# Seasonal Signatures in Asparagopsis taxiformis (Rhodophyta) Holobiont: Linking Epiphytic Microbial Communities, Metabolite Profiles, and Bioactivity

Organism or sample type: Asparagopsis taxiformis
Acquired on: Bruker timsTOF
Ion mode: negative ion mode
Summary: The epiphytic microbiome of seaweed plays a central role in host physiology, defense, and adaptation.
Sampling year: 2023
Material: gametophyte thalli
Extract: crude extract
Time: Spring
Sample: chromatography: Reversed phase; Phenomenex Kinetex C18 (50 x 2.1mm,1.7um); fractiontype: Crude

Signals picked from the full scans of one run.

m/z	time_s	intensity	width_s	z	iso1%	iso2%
537.3501	657	1.4e3	21	-	-	-
172.8430	659	3.9e3	73	-	-	-
221.0672	659	3.9e3	70	-	-	-
403.3248	659	3.3e3	102	1	32	-
835.5692	659	2.9e3	30	1	46	-
230.8309	659	2.5e3	149	-	-	-
383.1747	659	2.5e3	78	-	-	-
170.8450	659	2.3e3	68	-	-	-
715.4185	659	1.6e3	9	-	-	-
653.3590	659	1.4e3	10	-	-	-
469.2863	659	1.3e3	15	-	-	-
381.3740	659	1.3e3	14	-	-	-
761.5772	661	4.2e3	78	1	74	-
723.4545	661	4.1e3	110	-	-	-
253.0933	661	3.1e3	57	-	-	-
237.0986	661	2.4e3	88	-	-	-
144.9647	661	2.1e3	116	-	-	-
425.1858	661	2.0e3	72	-	-	-
290.7758	661	1.6e3	25	-	-	-
101.9244	661	1.5e3	17	-	-	-
670.2999	661	1.4e3	18	-	-	-
131.9444	661	1.3e3	18	-	-	-
680.3179	663	3.8e3	14	-	-	-
405.0366	663	3.5e3	10	-	-	-
299.0447	663	3.3e3	95	-	-	-
311.1174	663	2.4e3	84	-	-	-
391.0210	663	2.4e3	8	-	-	-
443.1415	663	2.3e3	82	-	-	-
666.3032	663	2.0e3	9	-	-	-
536.2954	663	1.9e3	8	-	-	-
502.4192	663	1.7e3	64	-	-	-
211.9215	663	1.6e3	19	-	-	-
614.3573	663	1.4e3	14	-	-	-
132.9236	663	1.3e3	18	-	-	-
1012.5577	665	4.1e3	17	1	54	-
966.5529	665	3.8e3	17	1	61	-
673.5082	665	3.2e3	8	-	-	-
525.3105	665	3.1e3	117	-	-	-
845.6362	665	2.5e3	52	-	-	-
452.0172	665	2.2e3	7	-	-	-
540.3282	665	1.9e3	44	-	-	-
871.4585	665	1.4e3	10	-	-	-
710.2635	665	1.3e3	6	-	-	-
325.1843	665	1.2e3	22	-	-	-
605.4786	666	4.2e3	32	-	-	-
154.9475	666	2.9e3	81	-	-	-
196.8428	666	2.3e3	57	-	-	-
710.4926	666	1.4e3	14	-	-	-
129.0555	666	1.3e3	13	-	-	-
294.1790	666	1.2e3	17	-	-	-
242.7899	668	3.4e3	5	-	-	-
141.0170	668	3.0e3	50	-	-	-
240.7925	668	2.8e3	5	-	-	-
1002.5293	668	2.8e3	18	1	54	55
578.4785	668	1.9e3	16	-	-	-
781.5097	668	1.8e3	9	-	-	-
127.0015	668	1.7e3	52	-	-	-
873.4556	668	1.7e3	15	-	-	-
769.4867	668	1.5e3	27	-	-	-
799.5557	668	1.4e3	24	-	-	-
239.0941	668	1.4e3	26	-	-	-
332.7286	668	1.2e3	7	-	-	-
145.0326	668	1.2e3	13	-	-	-
672.2925	669	2.7e3	12	-	-	-
669.3007	669	2.4e3	19	-	-	-
674.2889	669	2.3e3	11	-	-	-
232.9253	669	1.5e3	9	-	-	-
767.4933	669	1.5e3	5	-	-	-
665.5365	669	1.5e3	20	-	-	-
584.5259	669	1.5e3	7	-	-	-
691.5789	670	3.8e3	77	-	-	-
606.4815	670	1.8e3	30	-	-	-
101.9337	672	3.0e3	70	-	-	-
455.2710	672	1.4e3	18	-	-	-
861.5853	673	1.4e3	6	-	-	-
486.2724	674	1.5e3	10	-	-	-
437.3183	675	3.4e3	6	-	-	-
761.5334	675	2.1e3	7	-	-	-
763.3342	675	1.6e3	25	-	-	-
765.3318	677	1.4e3	10	-	-	-
683.3370	678	1.7e3	13	-	-	-
570.2443	680	3.2e3	9	-	-	-
424.0308	680	1.6e3	7	-	-	-
588.4039	681	3.4e3	12	-	-	-
495.3241	681	3.1e3	12	-	-	-
566.4790	684	3.8e3	10	-	-	-
345.0156	684	2.5e3	11	-	-	-
391.0212	686	4.0e3	12	-	-	-
672.2741	686	3.9e3	11	1	36	-
556.3013	686	3.7e3	14	-	-	-
405.0370	686	3.6e3	13	-	-	-
305.0034	686	3.4e3	12	-	-	-
479.3164	686	2.6e3	7	-	-	-
332.2968	686	2.5e3	11	-	-	-
536.2948	686	2.0e3	11	-	-	-
618.3016	686	1.4e3	7	-	-	-
983.5933	691	2.1e3	5	-	-	-
997.6095	692	3.9e3	8	1	64	-
973.5660	692	2.1e3	5	-	-	-
199.8972	692	1.7e3	27	-	-	-
